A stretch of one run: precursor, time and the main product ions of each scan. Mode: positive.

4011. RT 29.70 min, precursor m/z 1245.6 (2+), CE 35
403.5|10
421.5|36
437.5|10
439.4|54
457.4|61
475.0|8
487.5|19
553.1|13
579.4|9
597.4|43
615.3|91
633.0|45
728.9|21
783.0|19
883.4|7
915.1|11
936.1|8
937.1|16
1076.9|8
1082.1|13
1093.5|8
1094.8|50
1156.9|17
1168.8|15
1169.9|61
1178.7|100
1354.5|6
1545.4|7

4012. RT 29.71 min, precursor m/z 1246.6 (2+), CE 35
421.4|38
439.4|58
457.4|50
579.4|18
597.5|30
615.4|100
633.0|70
651.1|19
729.3|9
764.7|15
783.0|8
919.3|10
936.9|44
938.0|7
1069.0|8
1094.9|48
1095.6|17
1112.6|13
1156.5|14
1157.2|9
1169.4|13
1170.3|18
1178.4|29
1179.3|81
1376.7|7
1427.2|9
1706.8|10
1877.3|8

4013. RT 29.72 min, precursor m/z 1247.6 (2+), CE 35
421.5|21
439.3|25
440.4|18
457.3|45
597.4|23
598.5|17
615.3|100
616.4|22
632.4|9
633.1|48
634.2|16
638.9|8
651.3|8
783.1|17
918.8|14
919.6|6
936.9|31
937.9|10
1069.3|6
1076.6|8
1094.3|11
1095.1|31
1096.0|15
1156.9|16
1168.7|7
1169.9|20
1178.7|31
1179.6|45

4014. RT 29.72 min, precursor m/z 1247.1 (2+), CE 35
421.4|21
439.3|35
440.4|11
456.9|10
457.5|33
579.5|17
597.4|24
615.2|100
616.3|17
633.2|35
650.9|8
728.6|11
918.9|6
919.9|8
936.9|35
1069.0|10
1093.6|6
1094.7|30
1095.7|16
1113.5|7
1157.2|6
1169.2|9
1170.1|19
1178.5|28
1179.4|28
1180.3|7
1706.0|8
1707.5|6

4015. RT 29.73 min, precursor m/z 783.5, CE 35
381.4|3
399.3|3
409.5|3
421.5|23
439.4|45
457.4|100
474.1|3
474.8|7
579.4|7
597.4|23
615.4|94
632.6|18
633.2|50
650.9|15

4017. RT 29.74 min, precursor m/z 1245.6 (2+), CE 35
419.3|8
421.3|56
439.4|79
457.0|24
457.6|10
475.1|11
517.5|9
579.4|20
597.5|47
602.9|6
615.3|98
633.1|55
651.0|17
728.7|14
729.4|9
764.9|14
782.7|10
936.9|38
1067.9|17
1093.8|14
1094.6|24
1095.2|14
1104.2|13
1112.4|13
1155.5|8
1156.7|15
1169.4|21
1178.8|100

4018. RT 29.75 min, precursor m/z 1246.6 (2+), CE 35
363.5|6
421.4|34
422.5|10
439.4|60
457.2|38
579.5|9
597.3|31
615.4|100
616.5|8
632.5|12
633.2|32
634.4|8
650.8|7
651.6|10
765.1|7
782.9|8
784.3|8
805.3|9
861.0|7
915.1|7
936.8|11
1076.7|8
1094.6|26
1095.2|17
1113.7|7
1169.8|8
1178.8|53
1179.8|22

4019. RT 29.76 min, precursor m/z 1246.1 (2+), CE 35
351.3|6
421.5|27
439.3|51
457.3|42
579.4|18
597.5|24
615.4|100
632.9|42
649.4|7
651.1|7
747.3|5
764.8|8
783.0|20
805.2|7
919.1|6
936.7|23
1076.9|11
1093.8|6
1094.9|36
1112.4|8
1157.0|6
1161.2|10
1169.8|7
1175.4|11
1178.8|65
1179.9|5
1706.1|13
1742.8|5

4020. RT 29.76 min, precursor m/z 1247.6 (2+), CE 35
421.5|14
439.4|27
440.4|7
457.3|30
579.3|9
597.2|16
598.4|8
615.3|100
616.3|21
633.0|43
634.3|7
652.2|7
765.3|9
782.8|13
919.1|9
936.7|25
937.7|18
1069.0|9
1094.7|28
1095.6|20
1104.1|8
1156.6|9
1158.2|7
1170.4|15
1177.5|7
1179.0|59
1179.9|35
1706.7|9

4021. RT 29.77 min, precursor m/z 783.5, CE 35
291.1|2
381.4|3
421.6|17
439.3|49
457.3|76
474.9|8
579.5|7
597.4|16
615.3|100
632.3|8
633.1|63
650.8|8
651.4|3
748.1|2

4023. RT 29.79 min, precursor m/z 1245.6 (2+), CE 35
381.2|24
421.4|19
439.5|43
457.4|46
579.4|21
597.4|79
615.3|100
632.4|23
633.2|17
747.5|13
783.0|31
915.0|16
920.3|16
937.2|17
1005.2|11
1094.7|41
1112.7|24
1160.8|32
1163.5|20
1169.5|48
1170.2|20
1178.1|96
1178.9|49
1179.6|14
1190.9|10
1209.2|11
1212.1|19
1876.5|12

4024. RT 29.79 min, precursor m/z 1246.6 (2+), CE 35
421.6|14
439.2|37
441.5|9
457.4|22
579.3|15
597.3|32
615.3|100
616.3|8
633.1|33
651.1|10
711.3|7
729.1|10
765.3|11
783.3|7
918.7|7
919.7|9
937.0|29
1068.5|8
1094.5|14
1095.5|9
1113.2|7
1157.7|11
1169.7|11
1170.5|12
1178.7|13
1179.5|23
1706.9|7
1717.5|8

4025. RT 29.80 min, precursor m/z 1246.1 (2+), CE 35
403.3|11
421.5|39
439.5|31
457.4|29
571.4|14
579.4|31
588.7|9
597.4|36
615.3|100
633.2|43
711.1|10
764.8|10
783.0|29
811.9|8
909.3|10
936.9|14
1033.0|10
1082.8|12
1094.8|46
1157.0|12
1168.7|8
1170.0|45
1177.8|9
1178.9|79
1179.7|14
1191.0|8
1397.7|10
1705.5|9

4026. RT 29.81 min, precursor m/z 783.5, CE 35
245.2|4
261.3|2
347.3|2
363.2|2
381.2|2
399.5|5
421.4|20
438.8|3
439.4|35
457.3|78
458.1|3
474.7|7
579.5|6
597.3|19
615.3|100
632.9|64
651.3|7

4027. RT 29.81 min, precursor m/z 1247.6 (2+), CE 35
404.7|15
421.5|36
422.6|17
439.3|45
440.3|11
457.5|35
579.4|10
580.6|13
597.4|34
615.3|100
616.5|36
633.1|37
650.8|9
711.3|11
783.1|17
805.0|9
937.1|18
938.3|16
962.7|13
1094.9|45
1095.7|16
1096.4|19
1112.7|16
1169.9|21
1170.6|9
1178.7|23
1179.9|27
1202.6|10

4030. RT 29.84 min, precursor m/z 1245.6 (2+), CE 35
351.3|11
381.5|30
409.4|7
439.3|73
442.5|18
457.0|32
457.7|7
464.1|20
474.8|8
517.5|18
552.4|9
567.2|12
579.6|15
597.3|28
615.1|100
617.1|16
632.4|8
633.4|17
744.8|16
782.6|24
845.0|41
864.4|21
915.4|16
935.3|10
937.2|59
1094.9|33
1178.9|16
1209.1|14

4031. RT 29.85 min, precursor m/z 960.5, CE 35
339.0|3
351.3|3
365.2|3
405.4|11
406.4|2
423.4|39
424.4|15
441.3|48
442.4|12
458.9|2
500.9|3
581.3|19
582.3|7
599.3|100
600.2|29
617.1|31
618.1|10
634.9|11
797.1|19
798.2|6

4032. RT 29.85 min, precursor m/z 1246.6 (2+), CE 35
403.5|18
421.2|31
429.0|10
439.3|33
440.5|20
457.4|33
499.5|8
553.3|21
579.4|34
597.4|46
598.7|8
615.5|100
633.1|23
789.2|14
804.4|21
884.2|15
937.2|14
962.5|12
967.2|14
1094.4|9
1095.8|13
1103.6|12
1112.3|16
1170.8|24
1179.4|39
1208.3|14
1376.9|9
1707.3|10

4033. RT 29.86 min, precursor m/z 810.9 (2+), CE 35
308.2|4
439.2|5
456.3|4
666.1|26
667.0|8
680.1|79
680.9|11
681.6|6
722.6|20
727.7|13
736.4|100
737.1|82
738.0|10
780.1|4
788.0|20
788.7|15
793.3|14
794.1|6
994.5|7
995.5|5
1065.5|9
1066.7|4
1164.6|28
1165.6|21
1166.6|7
1221.5|11
1222.7|13
1223.7|4

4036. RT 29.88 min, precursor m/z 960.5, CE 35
339.1|3
351.4|3
365.5|2
405.3|9
406.4|3
423.4|38
424.4|10
441.3|50
442.3|10
458.7|4
501.0|3
581.4|22
582.5|7
599.3|100
600.4|30
616.4|5
617.1|33
618.1|9
634.9|10
636.1|2
797.1|22
798.3|6

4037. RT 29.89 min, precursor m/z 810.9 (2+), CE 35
308.3|3
666.1|21
667.0|3
672.2|2
680.1|61
681.2|12
722.7|14
723.5|4
727.5|3
728.3|5
736.7|100
737.6|26
788.1|13
788.9|6
789.6|2
792.8|4
793.6|6
994.7|4
1065.6|10
1066.6|5
1164.6|22
1165.6|11
1166.6|4
1221.6|8
1222.6|5

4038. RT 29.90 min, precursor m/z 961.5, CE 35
365.0|3
383.3|2
405.4|9
406.4|3
423.3|45
424.4|15
425.5|2
441.3|51
442.3|17
443.4|3
458.3|3
482.7|2
500.9|3
581.4|19
582.4|13
599.3|100
600.4|39
601.3|7
616.1|3
617.0|42
618.1|13
621.2|2
635.0|9
635.9|3
783.2|2
797.2|22
798.2|8
799.2|2

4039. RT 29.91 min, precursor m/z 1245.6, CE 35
421.5|100
437.6|20
525.6|8
553.5|24
587.6|27
597.2|28
615.3|51
801.9|12
810.9|82
896.6|30
1093.6|47
1112.1|12
1178.4|54

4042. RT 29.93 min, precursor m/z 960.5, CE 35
321.0|2
339.0|3
365.3|3
405.4|12
406.6|4
421.6|2
423.4|49
424.5|13
441.2|54
442.3|10
458.8|5
581.4|28
582.5|6
599.2|100
600.3|35
616.4|9
617.1|35
618.1|9
635.1|11
783.0|3
797.2|23
798.1|5

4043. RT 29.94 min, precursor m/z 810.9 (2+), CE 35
308.2|2
538.2|2
666.2|19
667.2|4
679.9|36
680.6|36
681.6|3
722.6|17
723.6|4
728.1|4
735.6|3
736.7|100
737.6|19
788.2|16
789.2|5
792.9|3
793.8|6
794.5|2
994.6|4
1065.6|6
1066.5|4
1164.6|19
1165.6|13
1166.7|3
1221.7|10
1222.7|6
1223.6|2

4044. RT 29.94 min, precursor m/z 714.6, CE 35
534.5|15
573.5|11
574.5|5
696.4|100
697.4|3

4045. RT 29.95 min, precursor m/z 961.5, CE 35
284.5|3
320.9|4
351.3|3
365.3|3
405.4|11
406.4|6
423.4|47
424.5|26
441.2|56
442.2|22
443.2|6
459.1|4
459.8|3
500.9|6
502.0|2
581.3|34
582.4|15
599.2|100
600.2|44
601.3|9
617.0|53
618.1|20
621.8|2
635.0|12
635.9|6
797.1|21
798.1|12
930.2|2

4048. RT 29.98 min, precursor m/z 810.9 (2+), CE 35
308.2|5
439.3|3
456.3|3
666.1|27
667.2|5
679.3|4
680.1|100
681.1|19
722.6|22
723.6|5
727.8|10
736.4|88
737.1|96
738.0|7
788.0|19
788.6|17
793.2|11
794.1|5
994.4|6
995.6|3
1065.5|14
1066.5|8
1164.6|28
1165.7|19
1166.6|6
1221.6|15
1222.6|9
1223.7|5

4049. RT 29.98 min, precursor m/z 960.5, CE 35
320.9|7
383.5|3
405.4|7
406.3|5
423.3|42
424.5|8
435.6|3
441.3|56
442.3|9
458.6|4
484.4|2
500.9|3
581.5|30
582.6|8
598.7|11
599.3|100
600.3|25
616.5|11
617.2|31
618.0|8
621.4|3
635.0|13
636.2|5
784.1|3
797.3|18
798.3|6

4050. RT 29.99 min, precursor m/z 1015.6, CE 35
283.3|5
365.5|3
405.4|20
421.4|12
423.5|63
441.6|7
459.3|9
475.3|3
511.5|11
551.8|16
581.4|100
587.1|20
669.4|38
701.4|17
730.0|20
763.2|6
864.8|3
882.4|4
939.6|5
952.3|34
958.9|2
996.4|3

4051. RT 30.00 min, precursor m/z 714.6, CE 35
516.5|4
534.4|16
573.5|11
574.6|5
696.4|100
697.5|4

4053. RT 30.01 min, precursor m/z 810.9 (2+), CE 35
308.3|2
439.2|4
665.9|10
666.6|10
667.7|2
679.9|38
680.5|35
681.6|4
722.4|8
723.0|10
727.8|8
736.6|100
737.5|23
738.2|6
788.2|18
789.1|5
793.3|5
794.0|3
994.5|5
995.5|3
1065.6|7
1066.6|5
1164.6|21
1165.6|11
1166.7|5
1221.6|9
1222.6|6
1223.7|3

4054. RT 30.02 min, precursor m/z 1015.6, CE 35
405.5|21
419.7|10
423.5|96
475.5|4
490.1|13
511.1|46
551.7|7
581.3|100
582.0|10
587.3|7
599.7|13
621.2|22
668.8|5
689.4|11
706.9|18
719.0|14
745.3|29
762.7|9
780.6|12
807.3|9
840.8|9
858.6|26
864.7|8
867.2|16
895.1|11
924.3|14
993.6|84
996.5|7

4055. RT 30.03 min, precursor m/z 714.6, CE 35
516.5|3
534.5|16
552.0|2
573.5|13
574.4|5
696.4|100
697.6|5

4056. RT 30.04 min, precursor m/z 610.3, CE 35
195.1|16
224.2|3
236.2|8
336.3|3
337.3|3
365.2|13
366.3|5
368.2|10
380.3|2
395.4|5
397.2|100
398.3|26
399.4|4
404.2|2
413.4|2
434.3|4
436.3|13
437.4|4
448.3|95
449.3|22
450.4|5
577.3|19
578.3|7
592.4|4
593.4|2

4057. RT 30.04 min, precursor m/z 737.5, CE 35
225.4|5
299.0|13
304.5|25
335.3|20
367.5|14
404.2|8
424.6|27
430.5|17
472.5|9
476.2|4
491.2|21
511.1|36
526.5|16
568.7|6
581.3|30
589.2|9
597.6|100
606.8|8
620.4|12
624.9|6
625.6|35
655.0|11
658.4|14
667.4|39
669.4|27
680.9|9
718.6|19
720.4|12

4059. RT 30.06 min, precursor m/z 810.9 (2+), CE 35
308.3|4
666.1|18
666.9|3
680.2|47
681.1|14
722.7|13
723.5|3
727.7|5
728.5|3
736.6|100
737.6|16
780.6|2
788.2|19
789.2|3
792.8|6
793.7|5
994.6|3
995.6|3
1065.6|7
1066.6|5
1164.6|19
1165.6|11
1166.7|4
1221.6|9
1222.7|7

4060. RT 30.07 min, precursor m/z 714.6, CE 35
534.4|17
573.5|10
574.6|4
696.4|100
697.4|4

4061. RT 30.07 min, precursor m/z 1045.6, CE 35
365.4|4
405.5|25
421.6|4
423.4|87
440.9|7
475.4|4
481.8|2
493.5|5
502.9|3
511.2|23
511.9|2
579.7|3
581.3|100
599.3|30
626.3|3
669.5|21
701.3|3
706.9|3
718.5|13
719.3|5
727.1|3
737.4|3
763.0|6
811.7|3
855.6|3
883.1|3
899.1|64
929.6|2

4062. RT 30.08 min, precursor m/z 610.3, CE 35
174.3|3
195.1|14
224.2|2
236.2|8
365.2|15
366.3|6
367.5|2
368.3|7
395.3|4
396.4|8
397.3|100
398.3|29
399.4|4
434.2|3
436.2|15
437.4|2
448.3|92
449.3|27
450.3|4
577.3|24
578.3|8
591.3|3
592.3|4

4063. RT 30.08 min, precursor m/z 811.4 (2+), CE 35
308.3|5
439.4|4
456.2|4
666.1|26
667.2|6
671.6|4
680.1|100
681.1|21
722.7|33
723.7|4
727.8|9
728.5|5
736.4|97
737.1|88
738.1|11
787.9|14
788.6|20
793.2|13
794.0|9
994.5|6
995.5|4
1065.5|13
1066.6|8
1164.6|28
1165.6|16
1166.6|8
1221.6|14
1222.7|10

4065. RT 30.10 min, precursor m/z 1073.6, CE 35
365.5|5
405.4|25
407.4|2
419.3|2
421.5|2
423.4|91
441.3|3
493.4|3
511.3|22
563.4|2
569.3|4
581.3|100
586.7|3
587.5|4
598.7|6
599.5|19
617.0|3
650.9|2
669.3|12
735.2|5
746.8|9
763.0|5
779.2|3
909.4|2
926.6|10
927.3|61

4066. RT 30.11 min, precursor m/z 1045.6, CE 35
323.1|2
363.3|2
365.4|3
405.5|24
421.3|4
423.4|86
441.2|6
493.4|4
510.8|5
511.5|26
581.4|100
586.8|4
598.8|10
599.5|21
617.3|4
669.3|18
687.3|2
707.1|5
718.8|9
719.4|4
736.7|5
763.0|5
779.1|5
833.1|2
899.2|78
925.2|2

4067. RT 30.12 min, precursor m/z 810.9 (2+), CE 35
308.2|4
666.1|28
667.0|8
680.1|100
681.2|16
722.7|29
723.5|7
727.7|9
728.5|5
736.4|87
737.1|90
738.0|13
780.3|5
788.1|24
789.0|8
793.2|9
794.0|7
994.6|7
995.6|3
1065.6|11
1066.6|5
1164.6|33
1165.6|17
1166.6|3
1181.6|3
1221.6|14
1222.6|13
1223.8|4

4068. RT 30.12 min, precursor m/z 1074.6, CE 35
365.5|8
405.4|20
406.4|3
421.6|3
423.4|92
424.4|19
441.2|6
493.4|5
511.3|26
512.4|3
563.5|3
581.4|100
582.5|28
587.1|7
598.6|4
599.2|37
600.4|10
617.3|3
669.3|21
670.4|3
686.7|4
734.9|5
746.8|25
762.7|5
764.6|5
778.9|5
927.1|100
928.2|21

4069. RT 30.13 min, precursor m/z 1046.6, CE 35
365.4|4
405.4|16
421.4|4
423.4|89
424.4|13
441.3|8
493.2|7
511.3|27
512.3|4
581.3|86
582.4|21
587.2|3
599.2|26
600.2|7
617.1|4
669.3|21
670.3|4
687.2|3
707.1|6
718.8|19
719.9|4
736.8|6
763.2|6
779.2|4
883.0|3
899.1|100
900.3|18
924.9|3

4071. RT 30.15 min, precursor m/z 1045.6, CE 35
365.4|4
403.6|2
405.4|19
421.5|4
423.4|91
441.3|5
493.3|6
510.8|7
511.5|23
581.4|100
587.1|5
598.3|3
599.4|28
617.0|3
669.3|19
675.1|3
687.1|2
707.1|6
718.1|2
719.0|16
736.8|3
749.0|2
761.3|3
762.9|5
779.1|2
899.1|82

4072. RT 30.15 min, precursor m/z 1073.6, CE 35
365.3|7
403.2|2
405.5|25
407.5|2
421.6|2
423.4|75
511.4|19
580.8|14
581.5|100
587.2|3
599.3|28
617.3|4
669.3|17
705.3|2
735.0|3
746.9|17
763.0|4
779.2|6
851.3|2
927.1|68

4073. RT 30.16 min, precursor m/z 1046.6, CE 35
365.4|5
405.4|20
423.4|90
424.5|15
441.3|8
493.2|6
511.3|26
512.5|4
551.3|3
581.3|100
582.4|19
587.2|5
598.6|7
599.3|34
600.4|6
617.2|4
669.3|29
670.4|4
687.0|5
707.2|5
718.8|27
719.9|4
736.8|6
744.9|4
763.1|7
898.6|6
899.2|90
900.3|21

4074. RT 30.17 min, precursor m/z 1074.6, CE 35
365.4|4
405.4|15
423.4|93
424.5|20
441.3|3
493.5|4
511.3|25
512.3|6
580.8|5
581.4|100
582.3|18
587.4|4
599.1|36
600.3|7
617.0|4
669.2|16
670.2|3
686.9|4
735.2|9
746.5|10
747.1|12
747.9|3
762.9|5
765.0|5
779.1|6
926.5|7
927.2|87
928.2|17

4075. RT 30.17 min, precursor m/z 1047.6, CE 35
365.2|5
405.3|12
406.5|6
421.5|4
423.3|58
424.4|28
441.1|5
511.3|23
512.3|10
581.4|74
582.4|38
583.5|5
587.2|4
599.2|33
600.4|8
616.8|5
669.3|15
670.4|15
718.3|8
719.0|17
719.9|10
736.6|5
763.2|5
779.0|4
882.6|4
899.1|100
900.1|54
901.2|7

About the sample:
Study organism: Glycine max
Instrument: LTQ-FT (Thermo Fisher Scientific)
Sample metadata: organism: Glycine max; cultivar: Koitozairai; tissue: green seed
Project: Comparison of seed metabolites among soybean varieties
